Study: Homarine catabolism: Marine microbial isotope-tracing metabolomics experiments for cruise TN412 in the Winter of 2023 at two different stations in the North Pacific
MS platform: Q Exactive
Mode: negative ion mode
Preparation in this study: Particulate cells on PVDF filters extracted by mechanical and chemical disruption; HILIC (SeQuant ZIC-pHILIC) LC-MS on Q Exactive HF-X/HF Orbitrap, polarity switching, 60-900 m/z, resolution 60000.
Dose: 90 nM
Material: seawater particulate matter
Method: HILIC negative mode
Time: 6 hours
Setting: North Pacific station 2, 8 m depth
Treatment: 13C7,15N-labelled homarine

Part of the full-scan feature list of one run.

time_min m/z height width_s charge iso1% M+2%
7.58 68.024 4.6e4 13 - - -
7.58 242.105 4.3e4 21 - - -
7.58 227.105 4.1e4 15 - - -
7.58 197.083 4.1e4 8 - - -
7.63 80.964 3.5e5 44 - - -
7.63 121.029 6.4e4 53 - - -
7.63 156.942 5.6e4 29 - - -
7.63 152.002 5.3e4 23 - - -
7.67 74.993 2.8e5 43 - - -
7.67 130.086 1.8e5 14 - - -
7.67 199.037 1.5e5 30 - - -
7.67 312.012 4.4e4 6 - - -
7.67 112.984 3.8e4 11 - - -
7.69 61.017 3.2e5 16 - - -
7.69 155.082 7.6e4 6 - - -
7.70 114.935 3.9e4 10 - - -
7.73 180.052 7.2e4 13 - - -
7.73 337.906 3.8e4 14 - - -
7.75 178.062 5.4e4 17 - - -
7.78 61.017 2.7e5 7 - - -
7.78 180.958 8.8e4 30 - - -
7.80 80.011 4.2e4 51 - - -
7.80 164.057 4.0e4 8 - - -
7.81 61.027 5.8e4 24 - - -
7.81 61.037 4.8e4 9 - - -
7.81 148.112 4.4e4 68 - - -
7.84 212.132 4.0e4 61 - - -
7.87 246.930 5.4e4 43 - - -
7.87 268.071 4.5e4 32 - - -
7.89 84.044 6.9e4 54 - - -
7.90 172.062 1.9e5 15 - - -
7.90 98.024 1.4e5 35 - - -
7.90 225.089 1.1e5 18 - - -
7.90 156.056 9.4e4 13 - - -
7.90 139.050 7.1e4 30 - - -
7.90 237.089 6.9e4 5 - - -
7.90 146.054 6.5e4 21 - - -
7.90 143.035 5.3e4 51 - - -
7.90 95.975 5.3e4 47 - - -
7.90 158.035 4.9e4 17 - - -
7.90 125.071 4.1e4 24 - - -
7.90 149.071 3.9e4 14 - - -
7.92 214.081 1.3e5 55 - - -
7.92 164.082 8.5e4 15 - - -
7.92 200.057 7.0e4 9 - - -
7.92 116.034 4.8e4 27 - - -
7.92 73.016 3.9e4 8 - - -
7.93 100.039 7.7e4 45 - - -
7.93 61.009 4.6e4 17 - - -
7.93 149.054 3.9e4 19 - - -
7.95 188.057 7.9e4 8 - - -
7.95 117.045 7.6e4 11 - - -
7.95 94.004 6.9e4 5 - - -
7.95 176.082 6.5e4 11 - - -
7.95 193.073 5.8e4 26 - - -
7.95 155.036 5.3e4 18 - - -
7.95 115.050 5.3e4 29 - - -
7.95 164.065 5.1e4 24 - - -
7.95 97.003 4.7e4 5 - - -
7.95 199.062 4.6e4 25 - - -
7.95 180.077 4.4e4 16 - - -
8.01 119.035 5.1e4 38 - - -
8.01 72.008 4.6e4 48 - - -
8.01 114.935 4.2e4 19 - - -
8.02 169.098 2.1e5 41 1 16 -
8.02 211.912 4.2e4 34 - - -
8.04 121.059 4.8e4 17 - - -
8.05 61.036 7.8e4 7 - - -
8.05 132.019 5.3e4 5 - - -
8.05 230.105 5.2e4 14 - - -
8.05 137.071 4.6e4 13 - - -
8.05 199.073 4.5e4 13 - - -
8.05 126.030 3.9e4 22 - - -
8.07 107.043 4.3e5 11 - - -
8.07 110.035 4.1e5 14 - - -
8.07 124.051 3.2e5 15 - - -
8.07 95.024 2.8e5 15 - - -
8.07 116.071 2.7e5 13 - - -
8.07 96.056 2.4e5 10 - - -
8.07 76.987 2.2e5 5 - - -
8.07 178.071 2.2e5 15 - - -
8.07 138.066 2.1e5 15 - - -
8.07 108.019 1.9e5 10 - - -
8.07 116.024 1.8e5 7 - - -
8.07 97.040 1.8e5 15 - - -
8.07 160.051 1.7e5 5 - - -
8.07 99.019 1.6e5 15 - - -
8.07 69.008 1.6e5 11 - - -
8.07 125.035 1.5e5 23 - - -
8.07 161.083 1.3e5 15 - - -
8.07 135.055 1.2e5 14 - - -
8.07 187.062 1.1e5 14 - - -
8.07 84.019 1.1e5 10 - - -
8.07 160.062 1.1e5 17 - - -
8.07 164.082 9.5e4 9 - - -
8.07 150.030 8.4e4 14 - - -
8.07 164.046 8.0e4 16 - - -
8.07 213.089 7.5e4 11 - - -
8.07 76.003 7.5e4 18 - - -
8.07 188.093 7.2e4 11 - - -
8.07 142.040 7.1e4 5 - - -
8.07 122.071 7.0e4 13 - - -
8.07 72.992 6.7e4 16 - - -
8.07 196.062 6.7e4 7 - - -
8.07 147.030 6.1e4 13 - - -
8.07 191.057 6.0e4 27 - - -
8.07 211.074 5.8e4 10 - - -
8.07 137.046 5.5e4 7 - - -
8.07 228.089 5.5e4 15 - - -
8.07 178.062 5.4e4 14 - - -
8.07 243.100 5.1e4 23 - - -
8.07 176.057 4.7e4 25 - - -
8.07 97.003 4.4e4 5 - - -
8.07 141.030 4.0e4 14 - - -
8.08 86.024 3.0e5 50 - - -
8.08 107.024 3.0e5 16 - - -
8.08 186.078 2.5e5 15 - - -
8.08 149.046 1.9e5 11 - - -
8.08 108.056 1.6e5 15 - - -
8.08 67.029 1.5e5 29 - - -
8.08 114.019 1.2e5 16 - - -
8.08 166.062 8.9e4 11 - - -
8.08 98.035 8.7e4 13 - - -
8.08 127.050 8.0e4 20 - - -
8.08 117.020 6.2e4 6 - - -
8.08 154.061 4.1e4 23 - - -
8.08 123.030 4.0e4 18 - - -
8.10 111.055 3.3e5 12 - - -
8.10 135.067 1.3e5 30 - - -
8.10 140.046 1.1e5 15 - - -
8.10 191.093 9.0e4 10 - - -
8.10 204.089 7.2e4 57 - - -
8.10 79.029 7.0e4 29 - - -
8.10 242.105 4.6e4 34 - - -
8.10 147.056 4.5e4 21 - - -
8.10 149.082 4.5e4 46 - - -
8.10 187.073 4.3e4 11 - - -
8.11 130.086 1.1e5 13 - - -
8.11 205.073 5.0e4 7 - - -
8.13 74.024 1.4e5 60 - - -
8.13 61.027 6.0e4 23 - - -
8.14 170.047 3.9e4 7 - - -
8.16 128.034 3.7e5 4 - - -
8.21 179.057 8.6e4 5 - - -
8.21 87.019 3.8e4 21 - - -
8.24 159.030 6.3e4 28 - - -
8.25 148.043 3.9e4 14 - - -
8.27 146.024 5.3e4 43 - - -
8.27 266.090 4.5e4 13 - - -
8.28 162.041 1.7e5 17 - - -
8.28 115.039 4.3e4 66 - - -
8.28 146.965 4.3e4 19 - - -
8.28 112.985 3.8e4 22 - - -
8.30 168.015 5.8e4 19 - - -
8.31 214.081 1.5e5 89 - - -
8.31 129.031 1.0e5 7 - - -
8.31 132.048 3.8e4 17 - - -
8.34 134.048 1.6e5 12 - - -
8.34 150.016 6.1e4 16 - - -
8.37 79.956 1.5e5 20 - - -
8.37 96.984 3.9e4 14 - - -
8.39 184.007 4.1e4 47 - - -
8.41 61.002 1.9e5 9 - - -
8.42 209.969 4.7e4 18 - - -
8.42 120.019 4.0e4 8 - - -
8.44 267.074 7.5e4 14 - - -
8.44 125.990 5.5e4 18 - - -
8.45 61.004 6.0e4 9 - - -
8.47 76.969 4.0e5 75 - - -
8.47 139.016 2.0e5 12 - - -
8.47 170.996 1.4e5 35 - - -
8.47 109.005 6.5e4 10 - - -
8.47 71.013 5.2e4 40 - - -
8.48 146.972 4.7e4 17 - - -
8.50 164.971 6.1e4 17 - - -
8.50 142.040 4.4e4 30 - - -
8.50 211.912 4.3e4 22 - - -
8.51 61.017 2.4e5 8 - - -
8.51 293.176 4.0e4 17 - - -
8.53 106.980 1.1e5 17 - - -
8.54 164.082 6.0e4 15 - - -
8.54 151.062 4.7e4 30 - - -
8.56 107.043 2.7e5 15 - - -
8.56 124.051 2.1e5 27 - - -
8.56 144.056 1.4e5 27 - - -
8.56 93.008 1.3e5 28 - - -
8.56 121.040 1.3e5 27 - - -
8.56 174.078 6.5e4 22 - - -
8.56 164.046 6.4e4 18 - - -
8.56 191.093 5.9e4 26 - - -
8.56 98.035 5.6e4 22 - - -
8.56 107.037 5.3e4 14 - - -
8.56 79.029 4.5e4 30 - - -
8.56 139.050 4.3e4 26 - - -
8.57 61.036 8.2e4 44 - - -
8.59 76.969 3.8e5 6 - - -
8.59 188.093 5.2e4 29 - - -
8.59 115.029 4.4e4 18 - - -
8.61 61.027 7.2e4 34 - - -
8.61 203.082 4.5e4 12 - - -
8.61 146.965 3.9e4 8 - - -
8.62 61.037 4.3e4 24 - - -
8.64 162.067 1.7e5 27 - - -
8.64 146.071 1.5e5 21 - - -
8.64 230.105 4.3e4 18 - - -
8.64 200.057 4.1e4 19 - - -
8.64 243.100 4.0e4 21 - - -
8.65 66.009 2.0e5 8 - - -
8.65 90.009 1.5e5 27 - - -
8.65 76.987 9.6e4 9 - - -
8.65 122.071 4.7e4 14 - - -
8.65 204.089 4.7e4 11 - - -
8.65 150.030 4.5e4 26 - - -
8.65 199.073 3.9e4 14 - - -
8.67 61.002 1.3e5 7 - - -
8.67 169.051 4.8e4 19 - - -
8.67 95.060 4.0e4 29 - - -
8.67 246.930 3.8e4 20 - - -
8.68 198.078 1.0e5 14 - - -
8.68 125.035 9.0e4 28 - - -
8.71 121.051 3.6e5 12 - - -
8.71 136.051 3.2e5 29 - - -
8.71 130.040 3.1e5 21 - - -
8.71 148.051 3.1e5 27 - - -
8.71 134.035 2.8e5 26 - - -
8.71 171.067 2.8e5 23 - - -
8.71 147.067 1.8e5 27 - - -
8.71 149.046 1.4e5 24 - - -
8.71 96.056 1.3e5 22 - - -
8.71 214.082 1.3e5 16 - - -
8.71 172.062 1.2e5 22 - - -
8.71 116.024 1.2e5 14 - - -
8.71 89.013 1.0e5 12 - - -
8.71 160.051 1.0e5 12 - - -
8.71 137.035 7.7e4 23 - - -
8.71 210.078 7.0e4 17 - - -
8.71 183.067 6.8e4 15 - - -
8.71 158.072 6.8e4 18 - - -
8.71 228.089 5.6e4 18 - - -
8.71 158.046 5.4e4 10 - - -
8.71 211.073 5.0e4 6 - - -
8.71 117.928 4.4e4 47 - - -
8.71 218.105 4.2e4 18 - - -
8.73 131.035 3.1e5 26 - - -
8.73 118.040 2.9e5 26 - - -
8.73 157.051 2.8e5 23 - - -
8.73 163.062 2.8e5 26 1 13 -
8.73 122.035 2.3e5 28 - - -
8.73 159.067 2.2e5 27 - - -
8.73 186.078 1.9e5 27 - - -
8.73 175.062 1.8e5 28 - - -
8.73 202.073 9.3e4 19 - - -
8.73 165.077 8.5e4 21 - - -
8.73 160.062 7.3e4 11 - - -
8.73 184.062 7.2e4 10 - - -
8.73 176.082 5.8e4 15 - - -
8.73 188.057 4.4e4 20 - - -
8.73 140.046 4.3e4 29 - - -
8.73 237.089 4.3e4 5 - - -
8.74 146.045 9.2e4 12 - - -
8.77 76.969 4.4e5 8 - - -
8.77 80.916 4.2e4 21 - - -
8.79 242.078 5.3e4 8 - - -
8.79 212.132 4.6e4 14 - - -
8.80 180.052 1.1e5 13 - - -
8.90 178.109 3.8e4 8 - - -
8.91 268.071 7.1e4 60 - - -
8.91 179.106 5.2e4 18 - - -
8.93 147.067 4.1e5 4 - - -
8.93 105.045 4.1e5 10 - - -
8.93 123.055 4.0e5 6 - - -
8.93 124.051 3.7e5 4 - - -
8.93 90.009 3.5e5 4 - - -
8.93 160.062 3.4e5 4 - - -
8.93 84.019 3.3e5 4 - - -
8.93 135.067 3.2e5 4 - - -
8.93 130.040 3.1e5 6 - - -
8.93 173.083 2.8e5 4 - - -
8.93 108.056 2.8e5 4 - - -
8.93 186.078 2.7e5 5 - - -
8.93 110.035 2.7e5 6 - - -
8.93 162.067 2.7e5 4 - - -
8.93 149.046 2.7e5 4 - - -
8.93 134.071 2.6e5 4 - - -
8.93 189.078 2.4e5 4 - - -
8.93 200.094 2.4e5 4 - - -
8.93 146.071 2.3e5 4 - - -
8.93 98.024 2.3e5 6 - - -
8.93 138.066 2.3e5 6 - - -
8.93 97.040 2.2e5 4 - - -
8.93 65.997 2.2e5 6 - - -
8.93 177.078 2.2e5 4 - - -
8.93 67.029 2.1e5 4 - - -
8.93 225.089 2.0e5 6 - - -
8.93 125.035 1.9e5 4 - - -
8.93 172.062 1.9e5 4 - - -
8.93 111.019 1.9e5 4 - - -
8.93 127.050 1.9e5 4 - - -
8.93 198.078 1.9e5 4 - - -
8.93 161.046 1.8e5 4 - - -
8.93 93.008 1.8e5 4 - - -
8.93 184.062 1.8e5 4 - - -
8.93 140.965 1.7e5 62 - - -
8.93 144.056 1.7e5 6 - - -
8.93 187.062 1.7e5 4 - - -
8.93 201.078 1.6e5 5 - - -
8.93 113.035 1.6e5 5 - - -
8.93 164.046 1.5e5 5 - - -
8.93 133.040 1.5e5 5 - - -
8.93 119.024 1.5e5 4 - - -
8.93 72.992 1.4e5 5 - - -
8.93 216.089 1.4e5 4 - - -
8.93 135.055 1.4e5 4 - - -
8.93 152.046 1.4e5 4 - - -
8.93 190.073 1.4e5 4 - - -
8.93 96.008 1.3e5 4 - - -
8.93 191.093 1.2e5 4 - - -
8.93 173.046 1.2e5 5 - - -
8.93 104.024 1.2e5 4 - - -
8.93 96.056 1.2e5 7 - - -
8.93 140.046 1.2e5 3 - - -
8.93 160.051 1.2e5 4 - - -
8.93 146.035 1.2e5 4 - - -
8.93 185.083 1.2e5 4 - - -
8.93 138.030 1.1e5 4 - - -
8.93 87.008 1.1e5 10 - - -
8.93 164.082 1.1e5 5 - - -
8.93 135.030 1.0e5 3 - - -
8.93 210.078 1.0e5 5 - - -
8.93 165.077 9.6e4 4 - - -
8.93 69.008 9.6e4 7 - - -
8.93 98.035 9.5e4 6 - - -
8.93 120.019 9.5e4 3 - - -
8.93 148.961 9.2e4 7 - - -
8.93 199.073 9.2e4 7 - - -
8.93 183.067 9.1e4 3 - - -
8.93 150.030 9.1e4 4 - - -
8.93 112.040 9.1e4 5 - - -
8.93 123.019 8.5e4 5 - - -
8.93 203.093 7.6e4 6 - - -
8.93 239.105 7.5e4 4 - - -
8.93 100.003 7.3e4 5 - - -
8.93 110.024 7.2e4 6 - - -
8.93 115.050 7.0e4 6 - - -
8.93 204.089 6.9e4 6 - - -
8.93 156.942 6.9e4 11 - - -
8.93 158.072 6.7e4 15 - - -
8.93 93.019 6.4e4 16 - - -
8.93 156.056 5.4e4 9 - - -
8.93 188.093 5.3e4 17 - - -
8.93 115.029 4.8e4 7 - - -
8.93 80.011 4.7e4 47 - - -
8.93 117.045 4.5e4 6 - - -
8.96 61.002 1.0e5 14 - - -
8.96 72.008 3.9e4 24 - - -
8.97 61.017 3.2e5 7 - - -
8.97 61.027 6.1e4 27 - - -
8.97 212.017 4.6e4 106 - - -
8.99 157.015 2.6e5 92 - - -
8.99 112.998 6.4e4 16 - - -
8.99 61.004 5.9e4 21 - - -
8.99 68.024 4.9e4 16 - - -
8.99 160.097 4.7e4 11 - - -
8.99 238.949 4.7e4 40 - - -
8.99 129.055 3.9e4 10 - - -
9.00 184.007 4.5e4 35 - - -
9.03 95.975 8.5e4 38 - - -
9.03 133.015 6.5e4 9 - - -
9.03 190.022 6.3e4 6 - - -
9.03 101.023 6.1e4 28 - - -
9.03 103.998 6.0e4 63 - - -
9.03 283.630 4.2e4 15 - - -
9.05 172.957 2.3e5 42 - - -
9.05 210.059 1.1e5 24 - - -
9.05 134.981 6.1e4 29 - - -
9.05 337.906 5.6e4 26 - - -
9.07 93.045 5.9e4 13 - - -
9.07 93.020 4.8e4 5 - - -
9.07 283.638 4.3e4 207 - - -
9.08 154.947 1.2e5 41 - - -
9.10 226.054 9.9e4 44 - - -
9.10 135.067 4.7e4 17 - - -
9.11 77.968 5.1e4 57 - - -
9.11 212.018 4.2e4 21 - - -
9.13 112.014 4.2e4 14 - - -
9.14 211.912 6.6e4 16 - - -
9.14 202.073 4.7e4 11 - - -
9.16 116.928 2.9e5 70 - - -
9.16 102.055 1.5e5 51 - - -
9.16 96.976 1.2e5 112 - - -
9.16 180.958 9.3e4 46 - - -
9.16 137.035 9.2e4 16 - - -
9.16 172.976 7.9e4 43 - - -
9.16 198.956 4.9e4 37 - - -
9.16 212.236 4.8e4 16 - - -
9.17 127.050 4.5e4 7 - - -
9.19 136.051 2.0e5 16 - - -
9.19 214.081 1.5e5 17 - - -
9.19 239.140 4.3e4 16 - - -
9.20 194.905 6.6e4 47 - - -
